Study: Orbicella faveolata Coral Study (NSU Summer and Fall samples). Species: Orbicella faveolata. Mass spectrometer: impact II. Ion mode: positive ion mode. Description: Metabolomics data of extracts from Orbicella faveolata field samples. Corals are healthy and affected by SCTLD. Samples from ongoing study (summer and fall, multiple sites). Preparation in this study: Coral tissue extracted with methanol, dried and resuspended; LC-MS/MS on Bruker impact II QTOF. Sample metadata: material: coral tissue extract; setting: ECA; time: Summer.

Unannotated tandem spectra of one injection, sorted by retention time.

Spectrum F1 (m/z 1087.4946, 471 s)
# mass	Int.
249.123	1.00
277.118	0.74
1087.496	0.60
295.128	0.59
793.375	0.47
362.207	0.34
501.235	0.26
390.202	0.25
70.065	0.19
404.182	0.09
680.291	0.07
684.322	0.05

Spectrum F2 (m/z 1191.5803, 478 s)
# mass	Int.
1191.581	1.00
399.214	0.47
155.092	0.12
277.119	0.07
382.187	0.05

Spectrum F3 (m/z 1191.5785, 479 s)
# mass	Int.
1191.582	1.00
399.214	0.65
155.093	0.12
382.188	0.05
362.207	0.05
501.233	0.04

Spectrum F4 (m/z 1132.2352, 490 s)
# mass	Int.
1132.233	1.00
185.165	0.35
86.096	0.33
136.075	0.32
213.160	0.29
1126.741	0.09

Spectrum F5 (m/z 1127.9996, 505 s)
# mass	Int.
136.075	1.00
86.096	0.80
213.160	0.32
70.065	0.06

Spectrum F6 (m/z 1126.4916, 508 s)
# mass	Int.
136.075	1.00
86.096	0.72
185.165	0.31
70.065	0.07

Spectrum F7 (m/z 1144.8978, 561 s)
# mass	Int.
474.186	1.00
277.118	0.44
1108.555	0.18
282.181	0.08

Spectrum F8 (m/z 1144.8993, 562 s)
# mass	Int.
474.186	1.00
277.117	0.35
616.297	0.13
1108.553	0.12
493.266	0.09
282.181	0.06
152.071	0.05

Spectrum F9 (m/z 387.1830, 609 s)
# mass	Int.
105.070	1.00
175.015	0.26
331.130	0.13
83.049	0.03

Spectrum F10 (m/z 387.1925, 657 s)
# mass	Int.
175.015	1.00
331.130	0.52
387.192	0.42
83.049	0.09
227.046	0.05
275.068	0.05
101.059	0.04

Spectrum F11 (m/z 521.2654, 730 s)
# mass	Int.
184.073	1.00
479.187	0.14
104.107	0.06

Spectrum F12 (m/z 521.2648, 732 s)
# mass	Int.
184.073	1.00
479.186	0.15
104.106	0.08
86.097	0.07
120.965	0.06
497.196	0.06

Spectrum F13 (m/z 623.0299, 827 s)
# mass	Int.
184.073	1.00
540.005	0.94
475.992	0.38
393.969	0.32

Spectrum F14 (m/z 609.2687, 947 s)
# mass	Int.
609.270	1.00
305.247	0.26
184.072	0.23
550.257	0.10
107.085	0.05

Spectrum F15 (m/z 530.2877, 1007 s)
# mass	Int.
389.269	1.00
515.244	0.91
103.039	0.25
93.070	0.09

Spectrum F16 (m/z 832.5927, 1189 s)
# mass	Int.
184.073	1.00
832.589	0.31
104.107	0.17
132.101	0.08
786.546	0.06

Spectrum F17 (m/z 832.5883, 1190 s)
# mass	Int.
184.073	1.00
832.590	0.37
104.107	0.20
132.102	0.12
786.550	0.06

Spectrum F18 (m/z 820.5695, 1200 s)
# mass	Int.
184.073	1.00
104.107	0.37
820.571	0.36
132.102	0.13
818.602	0.05

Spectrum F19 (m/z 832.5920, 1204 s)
# mass	Int.
184.073	1.00
832.591	0.58
104.107	0.34
132.101	0.16
348.166	0.04

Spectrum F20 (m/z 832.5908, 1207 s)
# mass	Int.
184.073	1.00
832.590	0.68
104.107	0.36
666.454	0.05
276.145	0.05

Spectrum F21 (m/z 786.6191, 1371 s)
# mass	Int.
184.073	1.00
786.622	0.46
784.583	0.13
498.380	0.12
86.096	0.05

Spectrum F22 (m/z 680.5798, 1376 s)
# mass	Int.
680.582	1.00
85.028	0.79
165.164	0.13
109.101	0.11
81.070	0.05

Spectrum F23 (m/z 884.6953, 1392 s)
# mass	Int.
884.695	1.00
104.107	0.46
184.073	0.11
591.261	0.05
